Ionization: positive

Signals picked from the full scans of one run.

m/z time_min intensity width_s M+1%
182.961 17.84 4.9e2 6 -
154.967 17.84 4.4e2 10 -
125.965 17.84 2.7e2 8 -
144.981 17.84 2.4e2 5 -
223.987 17.84 1.7e2 6 -
137.964 17.85 2.7e2 9 -
108.962 17.85 1.7e2 9 -
126.969 17.85 1.1e2 9 -
140.951 17.86 4.6e2 10 -
178.991 17.86 1.8e2 9 -
131.930 17.88 4.2e2 3 -
133.929 17.88 3.7e2 3 -
174.955 17.88 2.9e2 3 -
135.928 17.88 1.7e2 3 -
176.952 17.88 1.4e2 3 -
172.956 17.89 2.5e2 3 -
114.963 17.94 1.9e2 28 -
142.961 17.94 1.9e2 46 -
111.969 17.94 1.8e2 19 -
112.959 17.96 1.3e2 16 -
113.958 17.99 9.1e2 31 -
246.859 17.99 4.8e2 17 11
139.963 17.99 1.5e2 42 -
258.878 18.00 2.4e2 7 -
300.876 18.00 1.1e2 6 -
186.960 18.03 2.3e2 4 -
258.872 18.04 2.2e2 14 -
253.853 18.04 1.1e2 27 -
287.884 18.05 3.3e2 19 18
130.967 18.05 1.8e2 22 -
256.853 18.05 1.3e2 23 -
259.853 18.06 2.0e2 18 -
159.968 18.06 1.2e2 49 -
158.959 18.09 4.9e2 41 -
257.851 18.09 1.3e2 22 -
186.957 18.10 2.1e2 5 -
298.863 18.10 1.1e2 14 -
154.967 18.14 1.1e2 10 -
186.959 18.17 2.1e2 5 -
383.839 18.21 1.1e2 4 -
